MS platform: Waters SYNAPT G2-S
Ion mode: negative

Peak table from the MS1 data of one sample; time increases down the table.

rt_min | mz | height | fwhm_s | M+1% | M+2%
11.47 | 544.116 | 1.8e2 | 15 | - | -
11.47 | 244.996 | 1.7e2 | 52 | - | -
11.47 | 449.130 | 1.6e2 | 32 | - | -
11.47 | 237.026 | 1.6e2 | 26 | - | -
11.47 | 951.332 | 1.5e2 | 37 | - | -
11.47 | 298.848 | 1.4e2 | 34 | - | -
11.47 | 257.118 | 1.4e2 | 58 | - | -
11.52 | 223.052 | 1.9e2 | 70 | - | -
11.52 | 154.006 | 1.8e2 | 46 | - | -
11.52 | 369.040 | 1.7e2 | 38 | - | -
11.52 | 1018.291 | 1.4e2 | 29 | - | -
11.57 | 394.031 | 3.1e2 | 99 | - | -
11.57 | 725.245 | 1.8e2 | 130 | - | -
11.57 | 267.100 | 1.7e2 | 90 | - | -
11.57 | 323.103 | 1.7e2 | 70 | - | -
11.57 | 285.140 | 1.5e2 | 23 | - | -
11.57 | 327.145 | 1.4e2 | 84 | - | -
11.57 | 327.042 | 1.3e2 | 20 | - | -
11.57 | 136.934 | 1.3e2 | 17 | - | -
11.57 | 640.222 | 1.2e2 | 26 | - | -
11.65 | 250.054 | 2.8e2 | 264 | - | -
11.65 | 267.061 | 2.6e2 | 76 | - | -
11.65 | 197.083 | 2.3e2 | 84 | - | -
11.65 | 167.969 | 1.8e2 | 67 | - | -
11.65 | 398.086 | 1.7e2 | 84 | - | -
11.65 | 178.972 | 1.6e2 | 35 | - | -
11.65 | 223.017 | 1.5e2 | 26 | - | -
11.70 | 386.974 | 2.4e2 | 81 | - | -
11.70 | 473.135 | 2.0e2 | 145 | - | -
11.70 | 167.045 | 1.4e2 | 18 | - | -
11.70 | 221.961 | 1.4e2 | 29 | - | -
11.70 | 357.098 | 1.4e2 | 37 | - | -
11.75 | 287.082 | 2.6e2 | 49 | - | -
11.75 | 397.187 | 2.0e2 | 116 | - | -
11.75 | 212.834 | 1.8e2 | 29 | - | -
11.75 | 193.018 | 1.8e2 | 38 | - | -
11.75 | 295.073 | 1.7e2 | 41 | - | -
11.75 | 516.145 | 1.7e2 | 18 | - | -
11.75 | 323.035 | 1.7e2 | 52 | - | -
11.75 | 320.886 | 1.7e2 | 38 | - | -
11.75 | 244.896 | 1.6e2 | 52 | - | -
11.75 | 341.021 | 1.6e2 | 26 | - | -
11.75 | 299.041 | 1.6e2 | 26 | - | -
11.75 | 293.105 | 1.5e2 | 26 | - | -
11.75 | 234.981 | 1.4e2 | 17 | - | -
11.75 | 176.896 | 1.4e2 | 43 | - | -
11.75 | 306.806 | 1.3e2 | 23 | - | -
11.75 | 295.028 | 1.2e2 | 21 | - | -
11.80 | 114.947 | 2.6e2 | 267 | - | -
11.80 | 295.048 | 2.2e2 | 58 | - | -
11.80 | 387.146 | 2.0e2 | 192 | - | -
11.80 | 327.099 | 1.9e2 | 119 | - | -
11.80 | 479.200 | 1.6e2 | 119 | - | -
11.80 | 384.793 | 1.4e2 | 34 | - | -
11.85 | 582.318 | 1.6e2 | 37 | - | -
11.85 | 440.028 | 1.5e2 | 32 | - | -
11.85 | 211.058 | 1.3e2 | 32 | - | -
11.90 | 286.967 | 2.2e2 | 38 | - | -
11.90 | 160.954 | 2.2e2 | 24 | - | -
11.90 | 283.052 | 1.9e2 | 18 | - | -
11.90 | 299.078 | 1.6e2 | 84 | - | -
11.90 | 351.019 | 1.5e2 | 26 | - | -
11.90 | 653.261 | 1.5e2 | 52 | - | -
11.90 | 283.126 | 1.4e2 | 34 | - | -
11.90 | 492.182 | 1.4e2 | 21 | - | -
11.90 | 329.078 | 1.1e2 | 26 | - | -
11.95 | 741.232 | 2.7e2 | 29 | - | -
11.95 | 260.942 | 1.7e2 | 49 | - | -
11.95 | 250.926 | 1.7e2 | 58 | - | -
11.95 | 101.943 | 1.5e2 | 41 | - | -
11.95 | 196.950 | 1.5e2 | 37 | - | -
11.95 | 169.025 | 1.3e2 | 20 | - | -
12.00 | 357.031 | 2.1e2 | 47 | - | -
12.00 | 431.035 | 2.0e2 | 78 | - | -
12.00 | 349.114 | 1.6e2 | 29 | - | -
12.00 | 1175.346 | 1.5e2 | 26 | - | -
12.05 | 249.717 | 3.8e2 | 273 | - | -
12.05 | 313.061 | 2.8e2 | 76 | - | -
12.05 | 598.288 | 1.9e2 | 111 | - | -
12.05 | 626.902 | 1.4e2 | 17 | - | -
12.13 | 636.325 | 4.0e2 | 14 | - | -
12.13 | 737.214 | 3.4e2 | 235 | - | -
12.13 | 305.965 | 2.5e2 | 61 | - | -
12.13 | 145.878 | 2.2e2 | 235 | - | -
12.13 | 514.136 | 2.1e2 | 58 | - | -
12.13 | 349.998 | 1.8e2 | 84 | - | -
12.13 | 378.020 | 1.7e2 | 46 | - | -
12.13 | 84.907 | 1.4e2 | 23 | - | -
12.13 | 285.066 | 1.1e2 | 20 | - | -
12.18 | 298.049 | 2.2e2 | 34 | - | -
12.18 | 640.396 | 2.0e2 | 35 | - | -
12.18 | 641.193 | 2.0e2 | 32 | - | -
12.18 | 1031.203 | 1.8e2 | 78 | - | -
12.18 | 315.081 | 1.5e2 | 64 | - | -
12.18 | 274.882 | 1.2e2 | 29 | - | -
12.23 | 812.247 | 3.5e2 | 17 | - | -
12.23 | 384.021 | 2.6e2 | 279 | - | -
12.23 | 253.051 | 2.0e2 | 58 | - | -
12.23 | 180.943 | 2.0e2 | 75 | - | -
12.23 | 146.931 | 1.9e2 | 34 | - | -
